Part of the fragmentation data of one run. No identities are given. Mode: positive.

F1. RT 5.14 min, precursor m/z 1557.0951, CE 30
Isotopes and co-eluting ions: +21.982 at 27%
{"mass_to_charge": [81.0699, 95.0858, 109.1009, 146.9817, 184.0740, 304.1958, 489.1086, 601.5189, 602.5237, 712.1901],
 "y": [13, 11, 9, 9, 32, 22, 6, 100, 79, 8]}

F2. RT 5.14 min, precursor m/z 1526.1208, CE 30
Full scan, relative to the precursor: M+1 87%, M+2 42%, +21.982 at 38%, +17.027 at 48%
{"mass_to_charge": [86.0965, 125.0002, 184.0733, 304.2209, 784.5856],
 "y": [7, 3, 100, 5, 12]}

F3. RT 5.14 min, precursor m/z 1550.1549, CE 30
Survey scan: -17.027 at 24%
{"mass_to_charge": [86.0966, 124.9996, 184.0735, 304.2182, 766.5767, 784.5878],
 "y": [11, 6, 100, 5, 7, 7]}

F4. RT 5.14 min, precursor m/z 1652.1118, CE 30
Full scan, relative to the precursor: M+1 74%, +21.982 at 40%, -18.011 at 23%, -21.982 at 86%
{"mass_to_charge": [184.0745, 207.9985, 256.2021, 304.1942, 386.1424, 629.5497, 653.5485, 687.0522, 712.8428, 1164.9172],
 "y": [48, 31, 15, 40, 18, 100, 88, 15, 24, 17]}

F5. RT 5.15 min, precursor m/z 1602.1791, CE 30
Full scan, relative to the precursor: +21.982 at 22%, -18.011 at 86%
{"mass_to_charge": [86.0965, 124.9998, 184.0735, 304.2235, 792.5865, 810.6060],
 "y": [14, 8, 100, 2, 4, 6]}

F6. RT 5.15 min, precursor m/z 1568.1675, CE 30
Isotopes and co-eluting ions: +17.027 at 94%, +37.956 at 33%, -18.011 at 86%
{"mass_to_charge": [86.0963, 124.9996, 146.2773, 161.9882, 184.0735, 185.0773, 304.2146, 712.8033, 784.5812, 785.5811],
 "y": [12, 3, 3, 3, 100, 8, 13, 4, 12, 11]}

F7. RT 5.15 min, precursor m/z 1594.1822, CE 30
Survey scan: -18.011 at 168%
{"mass_to_charge": [86.0965, 125.0000, 184.0735, 304.2204, 784.5873, 810.6027, 1594.1622],
 "y": [13, 6, 100, 4, 9, 6, 4]}

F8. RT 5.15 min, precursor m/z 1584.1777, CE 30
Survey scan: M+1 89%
{"mass_to_charge": [86.0966, 125.0003, 184.0735, 304.1904, 792.5915],
 "y": [12, 6, 100, 2, 25]}

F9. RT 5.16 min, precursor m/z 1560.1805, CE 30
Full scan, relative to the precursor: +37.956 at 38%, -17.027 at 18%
{"mass_to_charge": [86.0966, 124.9998, 184.0735, 304.2295, 768.5914, 792.5894],
 "y": [12, 7, 100, 2, 11, 5]}

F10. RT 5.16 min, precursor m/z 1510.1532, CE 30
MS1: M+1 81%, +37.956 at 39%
{"mass_to_charge": [86.0966, 124.9999, 184.0734, 742.5740, 768.5907, 1510.1362],
 "y": [10, 5, 100, 3, 14, 3]}

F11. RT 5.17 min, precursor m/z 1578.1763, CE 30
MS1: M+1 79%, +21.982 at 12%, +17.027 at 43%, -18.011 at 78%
{"mass_to_charge": [86.0965, 124.9997, 184.0734, 185.0769, 207.9978, 764.5329, 768.5857, 810.5970, 836.5307, 1578.1704],
 "y": [12, 6, 100, 4, 3, 4, 10, 6, 3, 5]}

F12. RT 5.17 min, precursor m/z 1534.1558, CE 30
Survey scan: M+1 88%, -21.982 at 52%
{"mass_to_charge": [86.0965, 125.0003, 184.0735, 304.2203, 742.5786, 768.5945, 792.5875],
 "y": [11, 5, 100, 4, 8, 2, 11]}

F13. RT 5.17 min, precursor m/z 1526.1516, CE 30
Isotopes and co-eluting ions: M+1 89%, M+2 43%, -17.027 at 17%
{"mass_to_charge": [86.0964, 125.0001, 184.0734, 304.1870, 304.2275, 742.5756, 784.5844, 1526.1541],
 "y": [10, 4, 100, 2, 3, 8, 17, 7]}

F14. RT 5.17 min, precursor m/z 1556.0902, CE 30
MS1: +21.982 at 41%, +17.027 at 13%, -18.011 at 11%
{"mass_to_charge": [81.0697, 86.0965, 95.0856, 146.9820, 184.0734, 304.1868, 304.2276, 601.5193, 755.5004, 814.5643],
 "y": [8, 30, 11, 34, 94, 10, 18, 100, 9, 27]}

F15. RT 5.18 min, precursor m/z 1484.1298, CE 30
{"mass_to_charge": [86.0963, 124.9999, 184.0734, 304.2001, 601.5200, 742.5747, 1484.1227],
 "y": [8, 5, 100, 6, 16, 24, 4]}

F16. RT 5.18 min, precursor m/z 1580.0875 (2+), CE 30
{"mass_to_charge": [86.0963, 125.0001, 146.9825, 184.0735, 185.0771, 304.1988, 601.5206, 769.5909],
 "y": [12, 2, 3, 100, 11, 7, 7, 3]}

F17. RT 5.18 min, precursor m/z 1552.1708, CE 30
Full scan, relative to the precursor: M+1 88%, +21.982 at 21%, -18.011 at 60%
{"mass_to_charge": [86.0966, 124.9999, 184.0735, 304.2107, 742.5767, 768.5878, 784.5774, 810.6053, 1552.1733],
 "y": [12, 4, 100, 3, 4, 5, 3, 6, 5]}

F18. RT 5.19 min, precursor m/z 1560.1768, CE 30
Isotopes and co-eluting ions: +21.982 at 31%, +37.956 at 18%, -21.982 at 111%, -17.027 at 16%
{"mass_to_charge": [86.0966, 125.0001, 184.0735, 304.2133, 768.5853, 792.5845],
 "y": [12, 6, 100, 6, 10, 7]}

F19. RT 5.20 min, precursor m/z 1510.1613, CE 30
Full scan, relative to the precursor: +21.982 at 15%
{"mass_to_charge": [86.0965, 125.0001, 184.0735, 742.5771, 768.5900, 1510.1693],
 "y": [10, 5, 100, 8, 15, 4]}

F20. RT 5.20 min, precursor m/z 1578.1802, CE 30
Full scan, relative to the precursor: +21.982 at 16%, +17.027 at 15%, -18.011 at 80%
{"mass_to_charge": [86.0965, 124.9997, 146.9818, 184.0735, 304.2021, 764.5436, 768.5876, 810.5966, 1578.1627],
 "y": [15, 2, 2, 100, 6, 2, 6, 5, 5]}

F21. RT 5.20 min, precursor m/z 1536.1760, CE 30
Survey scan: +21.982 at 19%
{"mass_to_charge": [86.0966, 104.1070, 124.9998, 184.0735, 304.2218, 768.5897, 794.5958],
 "y": [12, 2, 6, 100, 2, 10, 3]}

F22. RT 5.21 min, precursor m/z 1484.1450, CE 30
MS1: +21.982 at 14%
{"mass_to_charge": [86.0965, 124.9999, 184.0735, 304.2193, 570.5181, 694.5114, 711.8325, 742.5754, 753.5828],
 "y": [11, 7, 100, 8, 6, 3, 2, 21, 6]}

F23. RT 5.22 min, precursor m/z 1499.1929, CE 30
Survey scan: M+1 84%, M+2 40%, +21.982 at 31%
{"mass_to_charge": [86.0965, 104.1071, 124.9997, 184.0735, 304.2041, 731.6002, 768.5865, 1499.1857],
 "y": [8, 2, 5, 100, 5, 5, 10, 2]}

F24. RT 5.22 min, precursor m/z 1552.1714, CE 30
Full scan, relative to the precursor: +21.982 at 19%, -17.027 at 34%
{"mass_to_charge": [86.0965, 125.0000, 184.0735, 304.1887, 304.2295, 768.5876, 784.5858, 810.5963, 1552.1516],
 "y": [13, 6, 100, 3, 3, 5, 3, 4, 4]}

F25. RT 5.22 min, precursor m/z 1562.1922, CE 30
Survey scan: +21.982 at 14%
{"mass_to_charge": [86.0966, 124.9999, 184.0734, 185.0774, 304.2007, 753.5853, 768.5945, 769.5967, 794.6058, 795.6093],
 "y": [14, 6, 100, 6, 3, 3, 7, 7, 7, 8]}

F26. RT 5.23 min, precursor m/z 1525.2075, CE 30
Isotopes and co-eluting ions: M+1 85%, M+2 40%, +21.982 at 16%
{"mass_to_charge": [86.0965, 125.0000, 184.0735, 731.6061, 794.6074, 1525.2007],
 "y": [11, 6, 100, 3, 9, 2]}

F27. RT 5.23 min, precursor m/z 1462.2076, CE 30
{"mass_to_charge": [86.0966, 124.9999, 184.0734, 731.6080, 1462.2081],
 "y": [8, 5, 100, 11, 3]}

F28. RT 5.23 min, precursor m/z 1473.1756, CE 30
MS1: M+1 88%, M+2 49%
{"mass_to_charge": [86.0965, 124.9999, 184.0735, 304.2269, 731.6053, 742.5726, 1473.1641],
 "y": [10, 4, 100, 2, 5, 8, 2]}

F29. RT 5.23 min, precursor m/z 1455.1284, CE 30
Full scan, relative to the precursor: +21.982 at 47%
{"mass_to_charge": [86.0965, 125.0000, 184.0734, 731.6061],
 "y": [8, 3, 100, 9]}

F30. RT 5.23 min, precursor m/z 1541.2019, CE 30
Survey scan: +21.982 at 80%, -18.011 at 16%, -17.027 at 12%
{"mass_to_charge": [86.0965, 124.9999, 184.0735, 731.6054, 810.5980, 1541.1923],
 "y": [11, 6, 100, 6, 9, 4]}

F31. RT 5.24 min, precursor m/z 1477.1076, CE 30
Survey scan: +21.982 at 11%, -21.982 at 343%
{"mass_to_charge": [86.0966, 146.9819, 184.0738, 304.2144, 570.5223, 694.5150, 753.5883],
 "y": [27, 20, 32, 7, 86, 62, 100]}

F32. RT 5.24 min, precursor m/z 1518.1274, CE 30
{"mass_to_charge": [86.0966, 125.0000, 184.0735, 185.0775, 304.2060, 794.6054, 795.6081],
 "y": [8, 4, 100, 8, 4, 15, 12]}

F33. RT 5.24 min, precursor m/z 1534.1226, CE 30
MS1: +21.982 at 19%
{"mass_to_charge": [86.0964, 125.0001, 184.0734, 185.0768, 810.6008, 811.6052],
 "y": [8, 4, 100, 6, 14, 16]}

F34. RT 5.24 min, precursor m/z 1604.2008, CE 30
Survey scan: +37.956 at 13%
{"mass_to_charge": [86.0965, 125.0001, 184.0735, 185.0774, 304.2211, 794.6028, 795.6091, 810.5993, 811.6063],
 "y": [11, 6, 100, 6, 2, 5, 5, 3, 4]}

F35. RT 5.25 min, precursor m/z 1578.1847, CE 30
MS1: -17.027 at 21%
{"mass_to_charge": [86.0964, 125.0000, 184.0734, 304.2105, 768.5929, 794.6003, 810.5939, 1578.1752],
 "y": [11, 6, 100, 6, 8, 6, 6, 6]}

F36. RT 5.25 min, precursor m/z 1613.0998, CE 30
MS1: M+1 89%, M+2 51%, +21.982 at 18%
{"mass_to_charge": [81.0697, 95.0855, 131.0850, 269.2267, 304.2126, 361.2728, 364.2617, 711.7527, 724.5316, 780.0934],
 "y": [10, 9, 7, 8, 40, 100, 56, 10, 11, 8]}

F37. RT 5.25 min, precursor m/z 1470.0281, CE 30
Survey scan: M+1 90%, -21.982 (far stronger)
{"mass_to_charge": [95.0854, 120.9663, 164.0082, 184.0734, 279.2675, 304.1960, 463.2231, 605.4906, 703.4677, 746.5099],
 "y": [4, 21, 24, 25, 6, 5, 9, 20, 39, 100]}

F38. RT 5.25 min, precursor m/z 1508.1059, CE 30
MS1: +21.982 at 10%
{"mass_to_charge": [86.0966, 125.0002, 184.0735, 784.5864],
 "y": [9, 4, 100, 25]}

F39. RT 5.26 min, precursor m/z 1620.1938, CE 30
{"mass_to_charge": [86.0965, 125.0000, 184.0735, 185.0769, 810.6009, 811.6033],
 "y": [11, 7, 100, 7, 9, 8]}

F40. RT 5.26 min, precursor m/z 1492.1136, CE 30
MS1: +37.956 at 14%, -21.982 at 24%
{"mass_to_charge": [86.0964, 125.0001, 167.9792, 184.0735, 304.2118, 626.5226, 627.5287, 768.4805, 768.5929],
 "y": [9, 5, 2, 100, 7, 6, 5, 11, 13]}

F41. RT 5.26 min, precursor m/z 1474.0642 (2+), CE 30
{"mass_to_charge": [81.0700, 184.0734, 304.2101, 361.2735, 364.2608, 387.2890, 609.5239, 724.5310, 750.5421, 768.4913],
 "y": [7, 100, 21, 52, 48, 59, 20, 7, 17, 30]}

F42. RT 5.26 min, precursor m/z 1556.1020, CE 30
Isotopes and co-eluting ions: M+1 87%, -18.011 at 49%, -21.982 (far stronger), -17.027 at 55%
{"mass_to_charge": [86.0965, 118.4655, 146.9818, 184.0734, 185.0783, 304.2189, 649.5171, 770.9183, 773.5114, 832.5803],
 "y": [23, 5, 38, 77, 5, 20, 39, 5, 29, 100]}

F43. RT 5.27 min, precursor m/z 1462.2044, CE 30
{"mass_to_charge": [86.0966, 124.9996, 184.0735, 304.1975, 731.6078],
 "y": [7, 4, 100, 2, 12]}

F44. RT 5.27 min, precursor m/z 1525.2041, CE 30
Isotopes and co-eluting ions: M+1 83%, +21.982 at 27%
{"mass_to_charge": [86.0965, 124.9999, 184.0735, 304.2015, 711.5632, 731.6064, 794.6036, 1525.1862],
 "y": [10, 6, 100, 6, 2, 2, 14, 3]}

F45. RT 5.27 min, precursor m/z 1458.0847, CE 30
{"mass_to_charge": [86.0965, 125.0000, 184.0735, 185.0767, 734.5696, 735.5726],
 "y": [7, 4, 100, 8, 14, 15]}

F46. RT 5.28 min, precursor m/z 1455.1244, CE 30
{"mass_to_charge": [86.0965, 125.0000, 184.0734, 731.6060],
 "y": [7, 4, 100, 8]}

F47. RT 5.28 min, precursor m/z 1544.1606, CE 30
{"mass_to_charge": [86.0965, 124.9998, 184.0735, 734.5702, 810.6006, 1544.1670],
 "y": [10, 5, 100, 11, 12, 8]}

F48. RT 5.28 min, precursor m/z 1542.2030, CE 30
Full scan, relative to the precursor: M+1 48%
{"mass_to_charge": [86.0965, 104.1068, 124.9998, 184.0735, 185.0773, 731.6083, 732.6104, 810.6016, 811.6025, 1542.1919],
 "y": [11, 2, 7, 100, 6, 3, 3, 4, 4, 3]}

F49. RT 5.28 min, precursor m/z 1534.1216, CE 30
{"mass_to_charge": [86.0965, 125.0000, 184.0735, 810.6006],
 "y": [8, 4, 100, 24]}

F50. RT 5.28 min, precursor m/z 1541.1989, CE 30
{"mass_to_charge": [86.0965, 104.1069, 124.9996, 184.0734, 304.2158, 731.6060, 810.6007, 1541.1978],
 "y": [11, 2, 6, 100, 3, 6, 9, 4]}

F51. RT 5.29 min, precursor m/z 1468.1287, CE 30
{"mass_to_charge": [86.0965, 124.9999, 184.0733, 734.5691, 1468.1320],
 "y": [11, 5, 100, 17, 7]}

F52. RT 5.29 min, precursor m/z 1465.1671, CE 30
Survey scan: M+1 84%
{"mass_to_charge": [86.0965, 104.1069, 124.9998, 184.0734, 731.6066, 734.5678, 1465.1688],
 "y": [9, 2, 5, 100, 6, 8, 4]}

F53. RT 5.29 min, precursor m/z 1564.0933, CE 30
{"mass_to_charge": [79.0543, 81.0701, 91.0543, 93.0698, 95.0856, 119.0858, 361.2738, 364.2609, 583.5081, 655.5663],
 "y": [11, 14, 15, 12, 14, 13, 100, 54, 16, 29]}

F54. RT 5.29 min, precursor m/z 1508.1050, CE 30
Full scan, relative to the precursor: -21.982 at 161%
{"mass_to_charge": [86.0964, 124.9999, 146.9819, 184.0734, 304.2061, 757.5577, 784.5835],
 "y": [9, 4, 3, 100, 3, 3, 21]}

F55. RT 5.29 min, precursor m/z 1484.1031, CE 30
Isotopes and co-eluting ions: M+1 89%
{"mass_to_charge": [86.0964, 124.9999, 184.0734, 734.5693],
 "y": [7, 4, 100, 23]}

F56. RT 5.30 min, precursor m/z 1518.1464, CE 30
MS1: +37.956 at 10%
{"mass_to_charge": [86.0965, 125.0000, 184.0735, 734.5700, 784.5840, 1518.1460],
 "y": [10, 6, 100, 11, 13, 8]}

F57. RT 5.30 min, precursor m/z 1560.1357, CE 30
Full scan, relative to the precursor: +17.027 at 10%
{"mass_to_charge": [86.0964, 124.9999, 184.0735, 304.2178, 810.5995],
 "y": [8, 5, 100, 4, 21]}

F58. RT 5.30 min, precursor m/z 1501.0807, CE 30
{"mass_to_charge": [81.0701, 91.0543, 93.0700, 95.0855, 184.0735, 361.2737, 362.2773, 387.2906, 388.2941, 390.2762],
 "y": [26, 21, 22, 23, 40, 100, 34, 39, 20, 60]}

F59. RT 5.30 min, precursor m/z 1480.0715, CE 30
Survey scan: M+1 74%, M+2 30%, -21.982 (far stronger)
{"mass_to_charge": [86.0965, 124.9997, 146.9818, 184.0736, 185.0769, 551.5047, 573.4851, 697.4795, 745.5934, 756.5519],
 "y": [28, 6, 45, 100, 14, 12, 17, 18, 9, 72]}

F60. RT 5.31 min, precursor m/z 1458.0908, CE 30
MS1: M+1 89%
{"mass_to_charge": [86.0965, 124.9998, 184.0735, 734.5698],
 "y": [7, 3, 100, 22]}

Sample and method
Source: Homo sapiens
Mass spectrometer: Thermo Q Exactive HF hybrid Orbitrap
Sample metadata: time: 12 days; material: iPSC-derived cardiomyocytes; treatment: fatty acid supplementation; mass range: highmz; method: reversed phase C18, positive mode; genotype: wild type
Dataset: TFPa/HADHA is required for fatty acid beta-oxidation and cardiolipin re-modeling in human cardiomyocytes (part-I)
